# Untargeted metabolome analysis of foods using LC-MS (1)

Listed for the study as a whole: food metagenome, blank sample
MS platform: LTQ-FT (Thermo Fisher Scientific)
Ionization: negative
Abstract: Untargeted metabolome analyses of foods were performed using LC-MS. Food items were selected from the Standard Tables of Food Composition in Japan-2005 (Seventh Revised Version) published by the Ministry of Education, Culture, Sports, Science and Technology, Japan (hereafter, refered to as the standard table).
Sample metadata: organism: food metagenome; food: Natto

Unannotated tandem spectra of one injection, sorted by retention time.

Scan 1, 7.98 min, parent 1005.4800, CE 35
mass_to_charge <- c(859.461, 975.378, 970.768, 986.045, 590.565, 961.190, 602.407, 917.783, 324.166, 965.890, 650.488, 540.972, 691.574, 937.137, 620.552, 915.581, 978.674, 554.404, 399.176, 467.334, 941.678, 987.686, 964.764, 685.397, 595.557, 649.328)
height <- c(100, 97, 77, 46, 39, 39, 36, 35, 32, 29, 28, 26, 26, 25, 19, 17, 17, 16, 16, 15, 15, 13, 12, 9, 9, 7)

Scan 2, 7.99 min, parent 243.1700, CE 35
mass_to_charge <- c(199.197, 130.025, 200.082, 224.819, 225.959, 110.850, 201.156, 226.771, 109.994, 153.065, 186.807, 227.811, 113.986)
height <- c(100, 34, 14, 11, 11, 3, 2, 2, 2, 2, 1, 1, 1)

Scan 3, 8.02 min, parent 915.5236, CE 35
mass_to_charge <- c(768.658, 897.483, 879.533, 769.660, 870.076, 657.421, 864.222, 640.498, 803.859, 383.312, 868.748, 512.348, 682.293, 898.991, 851.988, 853.871, 385.179, 536.529)
height <- c(100, 84, 12, 8, 6, 6, 6, 5, 4, 3, 3, 2, 2, 1, 1, 1, 1, 1)

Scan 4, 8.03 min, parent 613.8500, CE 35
mass_to_charge <- c(569.605)
height <- c(100)

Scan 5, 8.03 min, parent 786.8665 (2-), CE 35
mass_to_charge <- c(699.223, 763.186, 768.477, 771.960, 775.591, 635.449, 713.757, 772.606, 769.631, 624.925, 738.646, 657.481, 899.539, 760.137, 577.587, 586.511, 606.392, 765.831, 810.726, 704.884, 482.779, 754.382, 497.992, 1045.396, 617.187, 1010.834, 402.411, 295.110)
height <- c(100, 53, 48, 44, 43, 26, 25, 24, 23, 15, 15, 14, 13, 12, 12, 10, 10, 9, 8, 8, 8, 7, 7, 7, 7, 7, 7, 7)

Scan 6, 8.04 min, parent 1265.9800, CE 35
mass_to_charge <- c(1121.047, 1106.061, 1235.668, 953.923, 903.377)
height <- c(100, 88, 47, 31, 19)

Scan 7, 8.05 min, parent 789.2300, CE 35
mass_to_charge <- c(660.542, 700.139, 757.163, 774.108, 742.802, 770.848, 779.324, 745.207, 238.080, 771.528, 683.527, 764.446, 651.465, 752.493, 756.562, 696.883, 778.455, 775.615, 746.008, 731.320, 532.230, 472.833, 644.385, 777.643, 716.428, 642.255, 671.943, 272.206)
height <- c(100, 17, 14, 14, 7, 7, 6, 6, 6, 6, 6, 5, 5, 4, 4, 4, 4, 3, 3, 3, 2, 2, 2, 2, 2, 2, 2, 1)

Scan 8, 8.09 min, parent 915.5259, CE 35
mass_to_charge <- c(897.577, 768.596, 879.585, 640.485, 769.633, 787.528, 657.268, 855.967, 878.783, 682.514, 512.524, 641.853, 622.456, 870.529, 743.504, 891.516, 777.499, 663.530, 869.711, 751.751, 853.644, 898.601)
height <- c(100, 83, 14, 10, 7, 5, 5, 5, 5, 4, 4, 4, 2, 2, 2, 2, 1, 1, 1, 1, 1, 1)

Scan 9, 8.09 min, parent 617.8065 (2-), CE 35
mass_to_charge <- c(646.499, 571.480, 541.500, 604.357, 374.030, 553.209, 647.529, 892.675, 211.257)
height <- c(100, 64, 24, 22, 13, 9, 7, 6, 4)

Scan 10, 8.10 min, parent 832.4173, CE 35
mass_to_charge <- c(814.365, 790.773, 815.867, 489.658, 796.382, 815.238, 786.484, 686.454, 677.754)
height <- c(100, 21, 21, 13, 9, 8, 7, 6, 3)

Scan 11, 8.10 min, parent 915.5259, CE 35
mass_to_charge <- c(898.580, 769.438, 897.709, 880.562, 641.351, 854.729, 657.513, 626.490, 872.690, 658.787, 512.601, 622.376, 608.431, 851.134, 786.617, 899.455, 828.728, 787.866, 483.309, 869.675, 834.115, 836.820, 770.564, 384.298, 513.324, 775.565, 852.766, 707.658)
height <- c(100, 75, 36, 22, 21, 11, 10, 10, 9, 9, 9, 9, 8, 7, 7, 6, 6, 5, 5, 5, 4, 4, 4, 4, 3, 2, 2, 1)

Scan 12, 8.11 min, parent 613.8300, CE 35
mass_to_charge <- c(604.674, 592.515, 601.787, 524.094, 598.910, 595.717, 567.634, 577.378, 605.458, 382.293, 524.969, 582.350, 278.207, 569.793, 229.132, 526.044, 290.344, 329.920, 505.356)
height <- c(100, 23, 20, 18, 17, 14, 14, 10, 9, 9, 8, 8, 6, 6, 5, 4, 4, 3, 3)

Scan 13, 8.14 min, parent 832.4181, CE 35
mass_to_charge <- c(814.562, 796.576, 815.663, 797.565, 813.856, 790.524, 686.405, 489.557, 677.468, 779.698, 644.357, 772.510, 770.461, 575.472, 755.044, 549.269, 669.480, 822.481, 531.565, 533.332, 714.572, 758.576, 394.342, 751.977, 479.275, 635.545, 787.063, 816.503)
height <- c(100, 21, 18, 17, 14, 11, 7, 7, 7, 6, 5, 5, 4, 4, 4, 3, 3, 3, 2, 2, 2, 2, 2, 2, 2, 1, 1, 1)

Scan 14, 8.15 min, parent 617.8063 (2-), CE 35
mass_to_charge <- c(646.440, 571.353, 541.353, 647.524, 572.412, 602.929, 594.162, 542.407, 603.538, 609.015, 597.194, 523.310, 553.419, 511.479, 608.333, 468.273, 544.228, 604.707, 560.765, 434.450, 480.458, 742.559, 599.404, 469.304, 976.519, 663.706, 587.456, 554.595)
height <- c(100, 68, 33, 28, 21, 21, 12, 9, 8, 7, 6, 6, 6, 5, 4, 3, 2, 2, 2, 2, 2, 2, 2, 2, 2, 2, 2, 2)

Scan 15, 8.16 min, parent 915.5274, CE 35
mass_to_charge <- c(768.537, 897.605, 879.584, 640.343, 769.669, 886.088, 786.730, 512.699, 892.778, 898.652, 891.621, 657.609, 579.311, 623.507, 667.321, 837.715, 401.455, 869.072)
height <- c(100, 75, 25, 13, 9, 7, 5, 3, 3, 3, 2, 2, 2, 2, 1, 1, 1, 1)

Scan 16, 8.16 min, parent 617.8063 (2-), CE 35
mass_to_charge <- c(646.430, 571.305, 541.381, 647.434, 572.283, 603.076, 542.375, 599.911, 553.189, 604.070, 648.497, 608.910, 595.923, 594.177, 835.627, 609.786, 511.396, 590.990, 597.549, 524.676, 573.448, 596.840, 543.423, 523.540, 565.361, 452.828, 500.520, 430.125)
height <- c(100, 48, 30, 23, 14, 13, 11, 5, 5, 4, 4, 4, 3, 3, 2, 2, 2, 2, 2, 2, 2, 2, 2, 1, 1, 1, 1, 1)

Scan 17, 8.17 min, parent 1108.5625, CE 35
mass_to_charge <- c(1090.410, 1087.298, 1015.660, 583.126, 898.694, 1064.734, 593.108, 492.537, 1088.364, 1067.872)
height <- c(100, 67, 47, 32, 28, 26, 22, 18, 13, 12)

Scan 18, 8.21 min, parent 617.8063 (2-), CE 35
mass_to_charge <- c(646.401, 571.337, 541.344, 647.534, 603.077, 542.511, 572.291, 609.429, 553.190, 596.967, 599.461, 608.538, 554.319, 573.306, 488.717, 523.423, 428.518, 536.797, 596.039, 670.843, 587.507, 594.832, 1093.347, 604.398, 600.180, 723.449, 605.290, 560.655)
height <- c(100, 54, 34, 20, 20, 7, 6, 5, 5, 4, 3, 3, 3, 3, 3, 2, 2, 2, 2, 2, 2, 1, 1, 1, 1, 1, 1, 1)

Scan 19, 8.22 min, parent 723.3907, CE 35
mass_to_charge <- c(577.414, 705.451, 329.299, 312.282, 706.481, 264.247, 457.381, 698.893, 708.262, 713.921, 595.406, 679.386, 559.372, 331.287, 619.346, 635.262, 467.417, 516.499, 272.262, 533.480, 661.436, 665.414, 566.378, 681.471, 699.595, 551.303, 247.219, 683.820)
height <- c(100, 85, 60, 25, 24, 20, 16, 11, 10, 9, 7, 5, 5, 5, 5, 5, 4, 4, 4, 4, 3, 3, 3, 3, 3, 3, 3, 2)

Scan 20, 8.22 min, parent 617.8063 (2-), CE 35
mass_to_charge <- c(646.406, 571.358, 541.426, 647.379, 602.881, 542.458, 572.391, 553.395, 603.653, 608.803, 600.187, 648.443, 596.931, 609.463, 554.804, 594.842, 501.100, 543.500, 529.917, 466.376, 604.516, 601.020, 396.190, 523.511, 664.548, 682.771)
height <- c(100, 56, 38, 33, 17, 12, 12, 9, 7, 6, 5, 5, 4, 4, 2, 2, 2, 2, 2, 2, 2, 2, 1, 1, 1, 1)

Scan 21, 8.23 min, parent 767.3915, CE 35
mass_to_charge <- c(750.508, 737.417, 749.455, 725.437, 621.411, 591.428, 324.272, 719.476, 543.352, 354.254, 731.561, 720.459, 751.602, 732.559, 421.321, 336.364, 604.500, 465.091, 559.507, 726.430, 525.354, 279.214, 698.542, 450.209, 549.398, 721.590, 714.631, 707.602)
height <- c(100, 100, 79, 61, 50, 47, 33, 31, 26, 20, 16, 14, 11, 11, 10, 10, 9, 8, 7, 6, 6, 6, 6, 6, 6, 6, 6, 5)

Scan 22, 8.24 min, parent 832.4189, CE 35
mass_to_charge <- c(814.400, 796.569, 677.396, 790.488, 797.448, 815.414, 686.499, 533.398, 756.082, 531.354, 575.578, 644.535, 817.677, 489.401, 787.434, 580.567, 643.105, 659.729, 791.391, 802.185, 549.684, 714.614, 795.184, 695.713, 784.175, 767.120, 672.480, 788.466)
height <- c(100, 27, 21, 19, 17, 12, 8, 3, 3, 3, 3, 3, 2, 2, 2, 2, 2, 2, 2, 2, 2, 2, 2, 2, 2, 2, 2, 2)

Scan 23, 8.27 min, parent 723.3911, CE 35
mass_to_charge <- c(705.421, 577.375, 329.254, 312.264, 264.159, 706.511, 457.525, 311.169, 559.440, 467.306, 595.436, 440.526, 424.420, 681.696, 526.280, 272.141, 679.555, 687.542, 515.720, 458.556, 516.453, 497.341, 707.948, 304.267, 699.250, 561.669, 330.317, 662.484)
height <- c(100, 78, 51, 26, 16, 15, 11, 8, 7, 5, 5, 5, 4, 4, 4, 3, 3, 3, 3, 3, 2, 2, 2, 2, 2, 2, 2, 2)

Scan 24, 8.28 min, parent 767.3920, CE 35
mass_to_charge <- c(750.478, 749.438, 737.463, 621.352, 725.435, 324.270, 591.347, 719.496, 354.284, 543.374, 731.483, 720.440, 695.486, 732.486, 336.134, 751.564, 579.375, 707.506, 451.439, 738.598, 480.365, 721.321, 526.643, 574.510, 547.536, 604.470, 549.296, 622.000)
height <- c(100, 86, 79, 66, 49, 36, 36, 21, 20, 20, 8, 8, 8, 7, 7, 7, 7, 5, 5, 5, 5, 5, 4, 4, 4, 4, 4, 3)

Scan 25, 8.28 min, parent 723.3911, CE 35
mass_to_charge <- c(705.409, 577.534, 706.486, 329.276, 312.179, 264.283, 578.484, 707.651, 649.502, 457.466, 467.506, 559.394, 247.161, 423.341, 533.473, 551.348, 254.302, 273.233, 441.671, 246.142, 265.094, 269.323, 440.151, 294.348, 625.633, 330.369, 596.535, 595.525)
height <- c(100, 84, 72, 59, 29, 26, 24, 11, 11, 10, 10, 8, 8, 8, 6, 5, 4, 4, 4, 4, 4, 4, 4, 3, 3, 2, 2, 2)

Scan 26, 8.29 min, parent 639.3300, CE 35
mass_to_charge <- c(609.403, 621.348, 622.453, 624.529, 597.504, 451.264, 421.296, 625.133, 610.526, 595.620, 604.342, 612.317, 592.557, 605.503, 547.518, 630.125, 613.519, 552.435, 593.451, 614.333, 594.643, 557.961, 267.294, 623.428, 324.253, 618.128, 433.304, 551.387)
height <- c(100, 76, 73, 24, 20, 17, 17, 12, 10, 10, 9, 8, 7, 7, 6, 6, 6, 6, 4, 4, 4, 4, 3, 3, 3, 3, 3, 3)

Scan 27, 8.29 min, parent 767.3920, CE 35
mass_to_charge <- c(750.467, 749.527, 737.392, 738.459, 751.401, 725.389, 621.386, 726.408, 324.297, 592.332, 591.494, 719.445, 354.172, 622.333, 543.290, 720.547, 325.281, 549.471, 336.172, 680.614, 732.421, 451.162, 421.215, 511.351, 355.312, 580.308, 544.363, 579.247)
height <- c(100, 50, 50, 46, 45, 36, 36, 29, 27, 22, 22, 19, 19, 13, 12, 9, 9, 8, 7, 7, 7, 6, 6, 5, 5, 5, 5, 4)

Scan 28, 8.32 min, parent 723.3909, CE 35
mass_to_charge <- c(705.437, 577.389, 329.221, 312.199, 706.537, 264.216, 457.483, 311.231, 595.414, 661.458, 533.566, 559.469, 467.260, 679.562, 423.490, 458.653, 619.509, 440.471, 449.245, 625.477, 687.445, 551.452, 294.304, 247.173, 708.310, 272.298, 211.173, 709.128)
height <- c(100, 93, 61, 30, 23, 21, 15, 8, 6, 5, 5, 5, 4, 4, 4, 3, 3, 3, 3, 2, 2, 2, 2, 2, 2, 2, 2, 2)

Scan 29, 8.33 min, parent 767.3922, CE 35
mass_to_charge <- c(750.555, 749.426, 737.534, 725.440, 621.321, 591.463, 719.395, 354.229, 324.314, 543.441, 579.332, 549.378, 732.518, 336.201, 720.470, 751.839, 480.444, 421.252, 702.541, 680.589, 695.387, 603.500, 707.533, 604.235, 433.407, 486.462, 306.172, 465.382)
height <- c(100, 75, 72, 65, 51, 43, 27, 25, 25, 21, 10, 7, 7, 7, 6, 5, 5, 5, 4, 4, 4, 4, 4, 4, 4, 3, 3, 3)

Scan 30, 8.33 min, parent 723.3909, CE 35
mass_to_charge <- c(577.413, 705.451, 706.451, 329.247, 312.204, 578.518, 264.155, 595.369, 330.266, 457.355, 467.379, 559.391, 707.418, 458.422, 311.244, 680.686, 533.499, 688.426, 313.253, 272.259, 661.570, 560.417, 679.453, 440.467, 449.428, 255.257, 687.470, 211.162)
height <- c(100, 93, 82, 71, 35, 30, 25, 16, 12, 11, 8, 8, 7, 7, 7, 6, 6, 6, 5, 5, 5, 5, 4, 3, 3, 3, 3, 3)

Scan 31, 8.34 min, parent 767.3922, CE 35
mass_to_charge <- c(750.497, 737.415, 749.511, 621.353, 738.471, 751.540, 591.479, 725.409, 324.276, 726.510, 622.354, 720.444, 354.238, 543.461, 719.357, 592.543, 355.319, 639.511, 325.392, 336.293, 603.268, 605.542, 733.476, 613.063, 707.585, 604.342, 579.428, 732.393)
height <- c(100, 60, 53, 47, 41, 41, 34, 30, 30, 27, 24, 16, 16, 16, 13, 12, 11, 10, 8, 7, 6, 6, 4, 4, 4, 4, 4, 4)

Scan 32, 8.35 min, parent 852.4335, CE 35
mass_to_charge <- c(834.459, 706.486, 835.508, 816.469, 595.559, 833.658, 578.515, 817.427, 467.294, 790.488, 724.458, 577.450, 705.322, 520.461, 828.450, 763.416, 707.721, 788.645, 688.504, 822.619, 750.168, 384.312, 808.546, 662.346, 714.743, 269.177, 708.407, 623.842)
height <- c(100, 76, 62, 33, 11, 9, 8, 8, 6, 5, 4, 3, 3, 3, 2, 2, 2, 2, 2, 1, 1, 1, 1, 1, 1, 1, 1, 1)

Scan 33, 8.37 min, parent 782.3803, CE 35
mass_to_charge <- c(764.387, 635.418, 746.391, 524.408, 653.422, 507.396, 636.534, 720.513, 702.596, 765.513, 396.154, 617.480)
height <- c(100, 54, 23, 7, 5, 5, 2, 2, 2, 1, 1, 1)

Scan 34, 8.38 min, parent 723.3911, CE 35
mass_to_charge <- c(706.445, 705.431, 577.398, 329.265, 312.226, 578.406, 264.171, 595.356, 330.321, 311.178, 707.512, 457.359, 679.503, 458.372, 467.237, 392.345, 559.357, 440.361, 272.199, 313.245, 533.462, 304.227, 687.543, 424.487, 688.526, 560.483, 693.491, 255.203)
height <- c(100, 97, 91, 67, 32, 27, 24, 15, 10, 8, 8, 7, 6, 5, 5, 5, 4, 3, 3, 3, 3, 3, 3, 3, 3, 3, 2, 2)

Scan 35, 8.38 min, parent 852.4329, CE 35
mass_to_charge <- c(834.424, 706.424, 835.463, 816.510, 595.470, 817.538, 578.405, 723.534, 724.495, 699.266, 705.239, 837.377, 778.706, 577.653, 806.387, 790.589, 688.500, 467.383, 441.365, 830.835, 649.363, 662.614, 521.324, 700.144, 520.335, 821.352, 689.619)
height <- c(100, 68, 45, 28, 10, 9, 5, 4, 3, 3, 2, 2, 2, 2, 1, 1, 1, 1, 1, 1, 1, 1, 1, 1, 1, 1, 1)

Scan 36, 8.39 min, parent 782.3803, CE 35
mass_to_charge <- c(764.454, 765.437, 635.479, 636.465, 746.454, 747.408, 524.377, 507.378, 653.508, 508.376, 525.477, 654.573, 617.568, 721.550, 720.597, 703.616, 498.336, 702.570, 618.470, 637.403, 450.322, 449.330)
height <- c(100, 85, 49, 31, 18, 16, 8, 7, 6, 4, 4, 3, 2, 2, 2, 2, 2, 1, 1, 1, 1, 1)

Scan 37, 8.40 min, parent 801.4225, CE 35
mass_to_charge <- c(783.443, 741.520, 759.554, 784.464, 765.422, 766.425, 672.389, 469.312, 726.538, 370.097, 654.527)
height <- c(100, 8, 8, 7, 6, 5, 3, 3, 2, 2, 1)

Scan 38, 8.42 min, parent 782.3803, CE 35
mass_to_charge <- c(764.438, 635.439, 746.395, 524.477, 507.332, 653.492, 636.435, 396.372, 617.404, 702.477, 720.503)
height <- c(100, 47, 21, 7, 5, 5, 2, 2, 1, 1, 1)

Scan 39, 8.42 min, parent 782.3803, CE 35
mass_to_charge <- c(764.420, 635.453, 765.448, 636.442, 746.418, 524.439, 747.469, 653.402, 507.318, 654.520, 525.548, 702.457, 508.486, 720.492, 396.381, 618.439, 617.458, 370.267)
height <- c(100, 44, 41, 20, 19, 8, 7, 5, 4, 3, 2, 2, 2, 1, 1, 1, 1, 1)

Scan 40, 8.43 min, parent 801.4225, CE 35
mass_to_charge <- c(783.528, 741.497, 759.491, 784.531, 765.432, 766.550, 672.621, 469.425, 726.467, 782.504, 654.569, 544.385, 708.535, 370.343, 313.260)
height <- c(100, 8, 8, 4, 4, 4, 3, 3, 2, 2, 2, 1, 1, 1, 1)

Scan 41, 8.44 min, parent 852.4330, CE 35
mass_to_charge <- c(834.472, 706.388, 835.538, 816.551, 595.509, 817.523, 578.353, 723.587, 707.240, 688.428, 790.467, 649.428, 724.645, 467.376, 577.525, 520.551, 392.404)
height <- c(100, 66, 43, 26, 12, 5, 4, 3, 3, 2, 2, 2, 2, 2, 1, 1, 1)

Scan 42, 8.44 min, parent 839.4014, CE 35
mass_to_charge <- c(821.392, 692.484, 803.438, 822.538, 581.405, 710.448, 564.352, 635.432, 808.210, 764.367, 759.494, 617.481, 809.252)
height <- c(100, 36, 21, 4, 3, 3, 2, 2, 2, 2, 1, 1, 1)

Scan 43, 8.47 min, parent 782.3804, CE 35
mass_to_charge <- c(764.415, 635.437, 746.424, 524.378, 653.382, 507.407, 702.473, 636.402, 396.336, 720.544, 617.488, 654.502)
height <- c(100, 50, 23, 8, 6, 5, 2, 2, 1, 1, 1, 1)

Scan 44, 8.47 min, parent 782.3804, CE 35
mass_to_charge <- c(764.433, 765.453, 635.435, 636.439, 746.439, 747.485, 524.387, 653.381, 507.329, 654.468, 525.443, 508.422, 720.509, 618.431, 396.307, 703.507, 702.532, 637.446, 449.306)
height <- c(100, 56, 48, 27, 19, 12, 7, 7, 5, 4, 3, 2, 2, 2, 1, 1, 1, 1, 1)

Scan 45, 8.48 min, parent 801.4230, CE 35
mass_to_charge <- c(783.458, 759.574, 741.488, 766.578, 784.495, 765.438, 469.375, 672.603, 726.582, 708.506, 654.550, 758.863, 427.274, 757.497, 526.341, 544.398, 487.283)
height <- c(100, 10, 7, 5, 5, 5, 4, 3, 2, 2, 2, 2, 1, 1, 1, 1, 1)

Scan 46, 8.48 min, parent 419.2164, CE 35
mass_to_charge <- c(154.011, 383.287, 357.291, 375.402, 401.298, 256.127, 220.190, 273.224, 176.009, 229.036, 264.087, 212.133, 137.047, 410.155, 238.218, 340.224, 234.165, 247.122, 345.842, 277.285, 368.853, 281.335, 246.158, 315.268, 321.262, 366.327, 301.116, 384.136)
height <- c(100, 74, 36, 33, 23, 19, 15, 11, 10, 9, 9, 8, 6, 6, 6, 4, 4, 4, 4, 3, 2, 2, 2, 2, 2, 2, 2, 2)

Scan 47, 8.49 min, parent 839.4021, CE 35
mass_to_charge <- c(821.446, 692.461, 803.526, 820.822, 581.439, 710.503, 822.387, 764.408, 777.655, 635.535, 564.392, 693.384, 797.564, 759.470, 808.472, 596.268, 746.521, 785.542)
height <- c(100, 37, 25, 16, 7, 5, 2, 2, 2, 2, 2, 1, 1, 1, 1, 1, 1, 1)

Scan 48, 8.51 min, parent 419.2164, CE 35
mass_to_charge <- c(154.064, 383.301, 357.295, 375.430, 256.181, 401.294, 220.121, 264.219, 212.183, 176.049, 273.017, 315.142, 229.097, 248.241, 345.963, 247.112, 281.338, 277.261, 137.026, 246.106, 366.229, 303.218, 339.345, 238.234, 282.189, 314.175, 257.213, 321.284)
height <- c(100, 60, 33, 16, 15, 12, 10, 9, 8, 8, 7, 6, 5, 4, 4, 4, 3, 3, 3, 3, 3, 3, 2, 2, 2, 2, 2, 2)

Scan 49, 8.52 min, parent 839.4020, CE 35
mass_to_charge <- c(821.404, 692.489, 803.377, 581.398, 710.419, 759.567, 822.390, 635.550, 564.470, 764.513, 674.521, 617.500, 785.579, 578.322, 453.388)
height <- c(100, 34, 21, 6, 5, 2, 2, 2, 2, 2, 2, 1, 1, 1, 1)

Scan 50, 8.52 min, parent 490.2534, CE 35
mass_to_charge <- c(154.059, 273.104, 317.330, 446.337, 480.898, 428.387, 247.147, 256.209, 198.105, 203.212, 176.059, 335.301, 417.332, 472.256, 291.082, 418.074, 193.177, 426.022, 229.195, 427.497, 212.105, 309.130, 481.736, 453.471, 326.201, 383.352, 443.523, 249.217)
height <- c(100, 79, 50, 46, 35, 33, 29, 29, 28, 26, 23, 20, 17, 14, 14, 11, 10, 10, 8, 8, 7, 6, 5, 5, 5, 4, 4, 3)

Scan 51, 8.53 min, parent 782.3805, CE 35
mass_to_charge <- c(765.424, 766.452, 636.506, 747.397, 637.523, 748.436, 635.550, 525.427, 654.472, 524.497, 655.387, 508.337, 507.449, 370.929, 526.542, 721.495, 396.307, 618.739, 703.550, 653.425, 619.592, 509.237)
height <- c(100, 49, 41, 20, 16, 12, 10, 5, 5, 3, 3, 3, 2, 2, 2, 2, 1, 1, 1, 1, 1, 1)
